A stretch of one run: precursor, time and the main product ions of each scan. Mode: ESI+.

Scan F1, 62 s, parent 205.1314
Peak m/z:
156.970 148.955 120.965 76.984 118.966 123.083 138.962 128.022 124.976 110.005
INTENSITY:
1.00 0.60 0.53 0.46 0.45 0.41 0.40 0.39 0.38 0.36

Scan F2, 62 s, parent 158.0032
Peak m/z:
106.961 115.972 134.941 88.950 136.981 116.978 137.070 96.996 131.062 136.937
INTENSITY:
1.00 0.61 0.53 0.51 0.51 0.48 0.47 0.41 0.41 0.39

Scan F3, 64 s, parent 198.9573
Peak m/z:
174.971 158.967 134.939 188.976 168.953 110.007 158.007 152.959 157.020 169.070
INTENSITY:
1.00 0.50 0.49 0.37 0.33 0.30 0.30 0.29 0.29 0.29

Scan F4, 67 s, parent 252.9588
Peak m/z:
234.949 216.944 161.942 197.089 194.904 198.933 169.958 214.916 215.945 207.930
INTENSITY:
1.00 0.37 0.31 0.26 0.24 0.23 0.23 0.22 0.22 0.22

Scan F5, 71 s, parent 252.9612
Peak m/z:
234.950 216.937 200.926 198.924 199.921 216.944 182.927 180.905 236.953 136.923
INTENSITY:
1.00 0.93 0.81 0.80 0.56 0.51 0.47 0.45 0.44 0.42

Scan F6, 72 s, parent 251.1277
Peak m/z:
198.923 194.913 234.949 155.173 150.103 204.902 212.931 158.924 153.916 235.946
INTENSITY:
1.00 0.85 0.76 0.53 0.46 0.46 0.44 0.43 0.42 0.40

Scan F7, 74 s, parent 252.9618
Peak m/z:
216.940 236.968 218.912 234.943 179.103 136.063 218.217 246.839 127.029 198.923
INTENSITY:
1.00 0.41 0.34 0.34 0.32 0.30 0.30 0.30 0.28 0.28

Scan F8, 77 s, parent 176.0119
Peak m/z:
156.963 138.952 106.991 135.961 121.097 124.974 109.055 120.957 158.966 157.960
INTENSITY:
1.00 0.94 0.50 0.48 0.43 0.43 0.39 0.36 0.36 0.31

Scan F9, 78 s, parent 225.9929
Peak m/z:
138.963 156.973 184.968 114.956 174.980 134.939 158.989 101.950 120.959 141.029
INTENSITY:
1.00 0.62 0.60 0.41 0.37 0.34 0.34 0.33 0.33 0.30

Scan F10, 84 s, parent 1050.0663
Peak m/z:
129.053 263.015 367.264 894.305 869.699 834.705 943.967 255.135 300.807
INTENSITY:
1.00 0.27 0.27 0.27 0.22 0.18 0.13 0.08 0.04

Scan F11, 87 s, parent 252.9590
Peak m/z:
234.957 236.946 198.920 216.942 194.913 180.921 153.965 182.908 210.877 167.917
INTENSITY:
1.00 0.73 0.73 0.68 0.52 0.46 0.45 0.45 0.45 0.43

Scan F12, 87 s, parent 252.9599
Peak m/z:
234.948 198.931 216.938 84.071 155.922 174.929 144.059 173.928 177.919 199.930
INTENSITY:
1.00 0.94 0.74 0.41 0.33 0.30 0.29 0.28 0.27 0.26

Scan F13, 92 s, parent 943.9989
Peak m/z:
943.987 777.154 825.666 784.568 806.076 742.846 400.194 553.493 666.982
INTENSITY:
1.00 0.42 0.40 0.37 0.30 0.19 0.08 0.06 0.05

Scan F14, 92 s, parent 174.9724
Peak m/z:
156.963 138.952 140.960 116.928 142.985 107.005 133.979 128.965 132.898 154.959
INTENSITY:
1.00 0.51 0.43 0.39 0.39 0.34 0.28 0.26 0.26 0.25

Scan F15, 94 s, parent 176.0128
Peak m/z:
138.951 156.965 140.960 122.947 133.980 115.969 146.968 158.961 159.969 120.954
INTENSITY:
1.00 0.64 0.48 0.35 0.35 0.32 0.30 0.28 0.27 0.26

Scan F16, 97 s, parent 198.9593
Peak m/z:
156.961 138.951 176.981 96.944 125.004 112.970 175.003 151.956 101.950 158.960
INTENSITY:
1.00 0.92 0.62 0.36 0.29 0.28 0.27 0.27 0.26 0.24

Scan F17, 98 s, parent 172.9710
Peak m/z:
156.960 134.941 130.009 157.962 113.936 157.003 96.997 138.955 142.978 100.953
INTENSITY:
1.00 0.65 0.39 0.38 0.37 0.37 0.36 0.36 0.36 0.35

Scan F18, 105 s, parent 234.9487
Peak m/z:
208.925 154.927 138.961 134.944 216.934 198.929 156.978 173.960 104.962 213.920
INTENSITY:
1.00 0.47 0.44 0.42 0.41 0.41 0.38 0.37 0.36 0.36

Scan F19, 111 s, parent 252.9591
Peak m/z:
216.940 234.948 198.929 125.029 185.902 180.922 183.981 200.929 116.931 235.938
INTENSITY:
1.00 0.83 0.59 0.51 0.50 0.48 0.44 0.43 0.41 0.41

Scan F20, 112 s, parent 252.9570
Peak m/z:
234.951 198.913 252.953 156.975 188.894 154.913 208.922 216.939 178.909 180.916
INTENSITY:
1.00 0.45 0.19 0.18 0.17 0.16 0.16 0.16 0.15 0.15

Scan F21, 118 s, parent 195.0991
Peak m/z:
156.961 138.950 160.993 100.955 174.995 170.956 174.975 120.951 135.997 108.078
INTENSITY:
1.00 0.99 0.49 0.48 0.42 0.39 0.35 0.34 0.31 0.30

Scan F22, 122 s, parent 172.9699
Peak m/z:
156.960 126.964 125.990 116.975 152.957 134.940 126.979 139.001 112.009 138.952
INTENSITY:
1.00 0.44 0.42 0.39 0.38 0.37 0.35 0.35 0.34 0.34

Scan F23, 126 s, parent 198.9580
Peak m/z:
138.950 106.989 156.962 176.980 116.933 158.962 128.022 116.971 134.976 140.954
INTENSITY:
1.00 0.75 0.61 0.60 0.46 0.41 0.38 0.37 0.35 0.35

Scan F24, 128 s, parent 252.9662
Peak m/z:
198.931 234.954 199.932 191.935 184.938 179.905 103.020 107.934 218.133 208.935
INTENSITY:
1.00 0.63 0.42 0.30 0.30 0.29 0.28 0.28 0.28 0.28

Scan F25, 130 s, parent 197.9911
Peak m/z:
174.971 138.952 156.962 158.970 168.930 89.948 106.997 156.998 118.964 128.922
INTENSITY:
1.00 0.62 0.58 0.53 0.48 0.39 0.39 0.36 0.31 0.30

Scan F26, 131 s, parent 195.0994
Peak m/z:
138.955 153.950 156.978 120.953 192.879 110.980 134.941 136.970 192.995 124.938
INTENSITY:
1.00 0.46 0.41 0.39 0.39 0.38 0.37 0.36 0.34 0.32

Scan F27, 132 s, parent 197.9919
Peak m/z:
174.977 156.962 122.948 156.998 116.930 90.934 120.954 169.922 179.993 111.974
INTENSITY:
1.00 0.88 0.43 0.37 0.33 0.32 0.32 0.31 0.31 0.29

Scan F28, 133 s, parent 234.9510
Peak m/z:
217.941 216.940 210.227 170.961 156.970 179.948 180.920 138.959 140.974 115.966
INTENSITY:
1.00 0.96 0.55 0.54 0.47 0.46 0.45 0.44 0.44 0.42

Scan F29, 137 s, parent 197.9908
Peak m/z:
138.951 156.960 174.972 175.971 106.992 134.941 116.980 139.956 132.983 140.968
INTENSITY:
1.00 0.68 0.66 0.36 0.35 0.34 0.28 0.25 0.23 0.19

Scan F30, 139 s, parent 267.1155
Peak m/z:
235.940 221.920 234.950 213.920 138.964 239.937 91.054 136.915 152.953 198.918
INTENSITY:
1.00 0.64 0.55 0.54 0.52 0.51 0.49 0.49 0.49 0.49

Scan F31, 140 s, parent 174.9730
Peak m/z:
174.973 156.957 138.952 158.970 150.014 116.926 152.954 166.970 122.100 133.977
INTENSITY:
1.00 0.97 0.90 0.52 0.50 0.41 0.40 0.40 0.36 0.36

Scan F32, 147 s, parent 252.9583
Peak m/z:
198.927 183.908 234.950 252.958 182.911 217.941 156.973 192.915 123.085 235.955
INTENSITY:
1.00 0.53 0.48 0.47 0.43 0.38 0.35 0.33 0.31 0.31

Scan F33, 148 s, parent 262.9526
Peak m/z:
198.930 183.903 234.947 134.918 200.933 244.942 252.966 236.950 107.005 120.955
INTENSITY:
1.00 0.81 0.56 0.52 0.51 0.51 0.51 0.49 0.48 0.48

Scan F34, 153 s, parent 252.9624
Peak m/z:
234.951 216.941 198.931 138.964 200.940 140.953 140.059 208.929 158.925 209.921
INTENSITY:
1.00 0.48 0.35 0.27 0.23 0.22 0.20 0.20 0.19 0.19

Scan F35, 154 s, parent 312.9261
Peak m/z:
276.907 193.917 253.944 201.077 286.884 177.047 260.944 258.897 286.908 240.897
INTENSITY:
1.00 0.52 0.42 0.39 0.39 0.38 0.38 0.36 0.35 0.34

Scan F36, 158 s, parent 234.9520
Peak m/z:
216.940 133.977 234.954 118.132 145.950 152.972 136.923 173.042 198.922 180.921
INTENSITY:
1.00 0.58 0.55 0.54 0.53 0.53 0.52 0.47 0.46 0.43

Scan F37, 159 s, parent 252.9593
Peak m/z:
234.949 198.933 45.992 148.922 236.949 101.938 217.935 167.915 87.891 120.957
INTENSITY:
1.00 0.41 0.33 0.30 0.28 0.27 0.26 0.25 0.24 0.24

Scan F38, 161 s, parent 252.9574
Peak m/z:
198.927 234.949 216.928 200.935 143.047 138.966 236.952 158.926 179.913 208.922
INTENSITY:
1.00 0.28 0.25 0.22 0.17 0.16 0.16 0.14 0.13 0.12

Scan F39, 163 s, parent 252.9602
Peak m/z:
234.949 198.924 216.926 210.086 239.931 184.970 208.982 196.927 235.946 127.092
INTENSITY:
1.00 0.90 0.79 0.56 0.54 0.52 0.49 0.48 0.48 0.47

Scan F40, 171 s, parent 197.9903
Peak m/z:
156.966 138.953 122.950 170.962 172.995 134.944 163.977 140.956 146.964 120.953
INTENSITY:
1.00 0.90 0.88 0.56 0.48 0.46 0.44 0.43 0.42 0.38

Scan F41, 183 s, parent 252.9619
Peak m/z:
198.931 234.952 216.936 183.927 217.900 250.968 171.975 121.084 179.127 201.936
INTENSITY:
1.00 0.73 0.56 0.52 0.52 0.47 0.45 0.42 0.41 0.39

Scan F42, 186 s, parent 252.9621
Peak m/z:
234.951 198.925 217.928 216.943 234.928 200.916 171.921 172.908 116.071 176.893
INTENSITY:
1.00 0.64 0.43 0.34 0.33 0.33 0.32 0.31 0.29 0.27

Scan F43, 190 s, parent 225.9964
Peak m/z:
120.954 184.968 123.012 166.971 120.972 116.947 165.948 184.985 121.922 126.968
INTENSITY:
1.00 0.82 0.47 0.47 0.45 0.43 0.43 0.43 0.40 0.38

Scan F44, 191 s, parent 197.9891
Peak m/z:
156.964 176.972 120.955 140.955 138.950 158.969 176.987 116.976 192.978 184.968
INTENSITY:
1.00 0.70 0.68 0.67 0.58 0.50 0.48 0.44 0.41 0.41

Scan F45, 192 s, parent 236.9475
Peak m/z:
154.931 163.956 234.950 168.984 200.074 184.976 214.922 185.973 147.955 172.943
INTENSITY:
1.00 0.67 0.64 0.53 0.52 0.50 0.49 0.46 0.44 0.44

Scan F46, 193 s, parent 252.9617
Peak m/z:
198.936 216.941 234.945 176.907 174.977 101.008 101.946 167.912 235.964 218.939
INTENSITY:
1.00 0.87 0.68 0.31 0.29 0.27 0.27 0.25 0.25 0.24

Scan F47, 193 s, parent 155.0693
Peak m/z:
133.977 106.965 124.973 97.956 106.990 152.949 118.930 109.065 134.946 132.956
INTENSITY:
1.00 0.95 0.50 0.47 0.43 0.38 0.37 0.36 0.36 0.35

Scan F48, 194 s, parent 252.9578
Peak m/z:
235.951 198.928 234.948 251.198 218.944 209.938 221.941 252.955 213.917 121.103
INTENSITY:
1.00 0.78 0.76 0.41 0.38 0.37 0.37 0.37 0.36 0.35

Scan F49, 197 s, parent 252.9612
Peak m/z:
198.930 234.951 143.086 148.088 149.097 183.930 188.020 216.933 167.912 203.935
INTENSITY:
1.00 0.81 0.56 0.45 0.44 0.43 0.38 0.38 0.37 0.36

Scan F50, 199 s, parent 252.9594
Peak m/z:
198.928 234.949 216.943 183.951 174.922 111.013 121.022 200.936 184.973 138.964
INTENSITY:
1.00 0.78 0.71 0.51 0.48 0.42 0.41 0.39 0.38 0.37

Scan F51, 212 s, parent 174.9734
Peak m/z:
156.964 120.938 138.949 140.953 130.075 117.059 88.956 91.056 149.946 173.133
INTENSITY:
1.00 0.90 0.87 0.81 0.63 0.58 0.49 0.49 0.49 0.44

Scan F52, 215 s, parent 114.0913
Peak m/z:
114.091 98.057
INTENSITY:
1.00 0.53

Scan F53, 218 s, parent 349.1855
Peak m/z:
349.181 181.004 227.874 262.918 176.914 177.917 266.136 347.171 221.925 306.899
INTENSITY:
1.00 0.13 0.13 0.11 0.10 0.09 0.09 0.09 0.09 0.09

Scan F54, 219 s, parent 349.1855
Peak m/z:
349.183 269.148 180.076 305.169 183.897 120.083 329.161 205.124 152.952 331.176
INTENSITY:
1.00 0.40 0.39 0.38 0.34 0.33 0.33 0.30 0.30 0.30

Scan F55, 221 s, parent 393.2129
Peak m/z:
393.209 295.994 354.889 159.115 149.018 134.030 189.001 136.072 291.111 211.933
INTENSITY:
1.00 0.12 0.12 0.11 0.11 0.10 0.10 0.10 0.10 0.10

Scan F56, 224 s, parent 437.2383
Peak m/z:
277.741 315.848 337.124 301.708 315.710 413.781 251.094 310.894 398.865 333.367
INTENSITY:
1.00 0.94 0.92 0.89 0.89 0.87 0.83 0.83 0.83 0.81

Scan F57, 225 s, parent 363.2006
Peak m/z:
363.199 134.946 225.949 269.909 222.944 236.980 119.057 227.019 216.940 218.897
INTENSITY:
1.00 0.31 0.31 0.31 0.29 0.29 0.26 0.26 0.25 0.24

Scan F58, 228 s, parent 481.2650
Peak m/z:
481.263 354.988 284.942 287.913 448.777 420.812 318.393 201.080 391.877 392.318
INTENSITY:
1.00 0.33 0.30 0.27 0.23 0.22 0.22 0.21 0.21 0.20

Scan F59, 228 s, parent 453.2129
Peak m/z:
451.215 358.367 381.700 338.013 315.229 139.878 359.257 371.852 392.858 450.308
INTENSITY:
1.00 0.31 0.29 0.28 0.25 0.25 0.24 0.23 0.23 0.23

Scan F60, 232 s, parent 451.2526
Peak m/z:
451.246 346.341 189.099 248.886 267.906 365.368 159.087 173.084 183.088 365.413
INTENSITY:
1.00 0.50 0.44 0.42 0.41 0.38 0.34 0.33 0.33 0.33

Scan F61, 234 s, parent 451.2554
Peak m/z:
451.249 355.854 290.116 439.790 137.004 390.813 382.314 391.239 413.939 352.902
INTENSITY:
1.00 0.18 0.16 0.16 0.15 0.15 0.13 0.12 0.12 0.11

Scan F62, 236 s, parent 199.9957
Peak m/z:
138.955 174.977 177.965 126.059 156.971 166.035 158.977 176.984 97.935 139.949
INTENSITY:
1.00 0.69 0.60 0.55 0.54 0.54 0.51 0.48 0.46 0.45

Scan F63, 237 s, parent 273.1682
Peak m/z:
234.951 273.167 198.927 167.042 244.876 172.945 131.005 192.945 146.993 145.064
INTENSITY:
1.00 0.67 0.55 0.37 0.36 0.35 0.34 0.34 0.33 0.31

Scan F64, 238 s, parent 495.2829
Peak m/z:
495.279 348.961 311.013 401.857 178.092 302.826 353.875 451.246 120.081 359.381
INTENSITY:
1.00 0.28 0.27 0.26 0.26 0.25 0.24 0.23 0.22 0.22

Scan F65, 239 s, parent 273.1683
Peak m/z:
256.177 273.167 216.940 198.127 159.062 98.977 197.078 184.118 199.933 206.881
INTENSITY:
1.00 0.95 0.92 0.91 0.59 0.58 0.54 0.49 0.49 0.48

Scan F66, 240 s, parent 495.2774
Peak m/z:
495.277 115.014 378.835 453.210 275.857 335.110 439.323 453.282 240.897 410.783
INTENSITY:
1.00 0.57 0.38 0.36 0.35 0.33 0.33 0.33 0.31 0.31

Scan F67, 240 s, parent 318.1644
Peak m/z:
205.126 205.090 238.118 316.166 260.115 318.162 224.075 238.032 252.990 255.205
INTENSITY:
1.00 0.76 0.67 0.62 0.57 0.55 0.52 0.52 0.52 0.51

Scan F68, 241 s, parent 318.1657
Peak m/z:
205.129 218.103 210.094 168.003 268.199 187.096 266.936 123.080 194.907 268.075
INTENSITY:
1.00 0.19 0.18 0.17 0.17 0.16 0.16 0.15 0.15 0.15

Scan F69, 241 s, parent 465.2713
Peak m/z:
465.266 463.223 337.247 95.090 329.938 427.036 385.665 342.382 353.179 398.890
INTENSITY:
1.00 0.18 0.18 0.15 0.14 0.13 0.13 0.13 0.13 0.13

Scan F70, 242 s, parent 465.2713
Peak m/z:
465.265 319.249 222.113 240.937 195.144 255.164 78.027 338.877 183.156 205.127
INTENSITY:
1.00 0.27 0.25 0.24 0.23 0.21 0.20 0.20 0.19 0.19

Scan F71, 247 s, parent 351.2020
Peak m/z:
205.129 349.211 211.143 251.875 345.860 175.083 284.748 287.128 177.116 181.045
INTENSITY:
1.00 0.56 0.55 0.47 0.46 0.45 0.45 0.44 0.43 0.42

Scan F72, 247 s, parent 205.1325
Peak m/z:
138.961 144.073 136.982 117.929 123.012 116.978 140.989 148.107 174.977 178.924
INTENSITY:
1.00 0.52 0.40 0.39 0.36 0.35 0.34 0.31 0.31 0.31

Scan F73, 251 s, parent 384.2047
Peak m/z:
205.131 178.121 183.149 156.138 184.152 102.068 206.129 223.137 297.018 364.877
INTENSITY:
1.00 0.14 0.10 0.05 0.04 0.03 0.03 0.02 0.02 0.02

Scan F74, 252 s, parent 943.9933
Peak m/z:
943.992 610.177 191.062 841.731 862.560 206.084 787.796 734.173 265.141 193.081
INTENSITY:
1.00 0.57 0.44 0.41 0.40 0.38 0.38 0.37 0.33 0.29

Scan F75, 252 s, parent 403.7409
Peak m/z:
254.024 260.138 219.097 239.162 188.037 383.838 306.342 262.916 284.137 134.046
INTENSITY:
1.00 0.97 0.93 0.93 0.92 0.88 0.87 0.83 0.83 0.82

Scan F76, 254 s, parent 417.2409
Peak m/z:
133.088 355.832 355.115 63.013 167.088 272.085 324.864 357.862 351.020 320.888
INTENSITY:
1.00 0.53 0.38 0.36 0.35 0.33 0.33 0.32 0.30 0.30

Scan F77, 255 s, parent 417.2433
Peak m/z:
119.086 215.129 306.909 178.124 226.893 368.883 203.125 281.105 359.830 221.140
INTENSITY:
1.00 0.88 0.86 0.83 0.80 0.75 0.68 0.68 0.66 0.65

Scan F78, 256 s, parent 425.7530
Peak m/z:
102.070 354.964 384.383 381.913 424.219 305.161 157.080 221.146 134.085 211.059
INTENSITY:
1.00 0.83 0.78 0.76 0.74 0.72 0.69 0.69 0.67 0.67

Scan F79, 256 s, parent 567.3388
Peak m/z:
567.332 269.988 273.910 398.194 504.801 400.919 391.971 534.443 202.966 354.002
INTENSITY:
1.00 0.20 0.16 0.16 0.16 0.14 0.13 0.13 0.12 0.12

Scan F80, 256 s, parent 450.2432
Peak m/z:
450.240 414.729 401.832 358.841 191.127 447.722 133.091 177.110 336.317 134.088
INTENSITY:
1.00 0.15 0.13 0.12 0.12 0.11 0.11 0.11 0.11 0.10

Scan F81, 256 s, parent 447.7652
Peak m/z:
177.111 144.078 155.108 334.130 398.957 391.916 124.083 188.093 356.989 408.969
INTENSITY:
1.00 0.63 0.63 0.62 0.50 0.47 0.44 0.44 0.43 0.43

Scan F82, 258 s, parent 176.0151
Peak m/z:
156.959 139.951 117.068 107.073 98.972 142.979 131.074 139.001 116.060 128.958
INTENSITY:
1.00 0.91 0.60 0.58 0.52 0.51 0.48 0.46 0.45 0.44

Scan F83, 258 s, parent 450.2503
Peak m/z:
390.062 370.939 133.084 388.445 374.004 144.078 429.046 304.126 299.834 364.915
INTENSITY:
1.00 0.88 0.83 0.82 0.80 0.79 0.77 0.73 0.71 0.70

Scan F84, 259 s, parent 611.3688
Peak m/z:
611.362 360.850 323.957 562.790 436.785 533.068 549.329 609.325 370.885 267.127
INTENSITY:
1.00 0.21 0.20 0.20 0.20 0.18 0.18 0.18 0.17 0.16

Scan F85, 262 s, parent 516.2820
Peak m/z:
516.285 431.316 355.438 188.102 497.961 132.097 452.477 425.980 134.032 147.101
INTENSITY:
1.00 0.36 0.36 0.35 0.34 0.32 0.32 0.31 0.30 0.30

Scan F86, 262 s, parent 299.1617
Peak m/z:
115.010 205.898 233.908 188.091 194.910 167.080 135.048 184.112 128.070 174.023
INTENSITY:
1.00 0.94 0.84 0.83 0.68 0.65 0.64 0.64 0.61 0.61

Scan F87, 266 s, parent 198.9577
Peak m/z:
138.954 140.962 156.962 137.093 158.970 174.978 140.995 181.983 135.070 137.977
INTENSITY:
1.00 0.65 0.52 0.34 0.34 0.33 0.32 0.32 0.31 0.31

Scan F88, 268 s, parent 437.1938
Peak m/z:
437.197 221.078 315.197 320.887 237.124 236.928 308.914 124.991 294.854 130.064
INTENSITY:
1.00 0.49 0.49 0.49 0.48 0.46 0.46 0.44 0.42 0.40

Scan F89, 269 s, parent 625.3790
Peak m/z:
625.372 352.200 124.005 472.997 623.275 456.959 398.886 494.875 488.401 619.747
INTENSITY:
1.00 0.94 0.92 0.85 0.83 0.81 0.79 0.77 0.70 0.68

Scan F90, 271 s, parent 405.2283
Peak m/z:
405.230 295.134 205.124 308.925 342.997 403.234 362.868 320.891 367.887 133.087
INTENSITY:
1.00 0.42 0.41 0.37 0.37 0.37 0.36 0.33 0.33 0.32

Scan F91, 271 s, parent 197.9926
Peak m/z:
138.948 156.965 174.974 176.977 140.986 120.953 132.000 150.955 105.068 138.962
INTENSITY:
1.00 0.98 0.51 0.49 0.39 0.36 0.34 0.33 0.32 0.31

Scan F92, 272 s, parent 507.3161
Peak m/z:
373.935 347.772 440.320 278.851 282.994 402.372 473.733 293.141 397.678 224.072
INTENSITY:
1.00 0.78 0.76 0.66 0.63 0.63 0.59 0.57 0.54 0.51

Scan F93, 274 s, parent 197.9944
Peak m/z:
158.972 138.953 109.082 116.930 156.976 168.966 106.993 161.985 116.973 120.937
INTENSITY:
1.00 0.72 0.44 0.43 0.38 0.38 0.33 0.32 0.32 0.31

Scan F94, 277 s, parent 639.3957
Peak m/z:
639.400 444.419 479.247 333.124 375.326 325.227 567.992 528.836 542.787 416.776
INTENSITY:
1.00 0.49 0.49 0.45 0.40 0.39 0.39 0.37 0.36 0.35

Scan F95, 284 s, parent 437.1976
Peak m/z:
437.194 244.858 286.332 295.149 338.863 347.773 339.237 349.356 269.139 234.106
INTENSITY:
1.00 0.45 0.41 0.39 0.39 0.39 0.38 0.38 0.37 0.37

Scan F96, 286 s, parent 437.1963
Peak m/z:
437.195 268.069 225.101 99.124 214.045 283.145 354.879 361.108 243.099 194.155
INTENSITY:
1.00 0.42 0.36 0.35 0.32 0.30 0.30 0.30 0.30 0.29

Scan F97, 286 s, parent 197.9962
Peak m/z:
138.957 120.950 156.963 176.974 174.977 192.984 136.973 115.006 106.990 131.085
INTENSITY:
1.00 0.61 0.42 0.40 0.37 0.35 0.32 0.32 0.31 0.29

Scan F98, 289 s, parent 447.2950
Peak m/z:
447.295 356.873 125.094 366.358 390.115 99.992 145.105 337.248 392.855 140.146
INTENSITY:
1.00 0.08 0.08 0.08 0.08 0.07 0.07 0.07 0.07 0.06

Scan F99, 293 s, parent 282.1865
Peak m/z:
184.110 137.989 212.134 162.083 172.990 124.010 172.124 195.110 169.085 180.031
INTENSITY:
1.00 0.38 0.33 0.32 0.32 0.31 0.31 0.30 0.30 0.30

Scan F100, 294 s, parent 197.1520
Peak m/z:
120.951 138.958 192.984 156.967 135.960 165.069 158.967 176.964 144.903 123.014
INTENSITY:
1.00 0.96 0.81 0.75 0.53 0.51 0.47 0.47 0.45 0.42

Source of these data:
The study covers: Acropora, Porites
MS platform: maXis
Preparation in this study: Tissue discs extracted in 70% methanol/30% water; Bruker maXis qTOF, water-acetonitrile gradient with 0.1% formic acid, 0.5 ml/min, positive mode data-dependent MS/MS.
Transect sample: D
Method: maXis qTOF positive mode
Material: coral or algae tissue disc
Extract: 70% methanol
Setting: Millennium island
Data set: Southern Line Islands Coral Interactions metabolome
Accession: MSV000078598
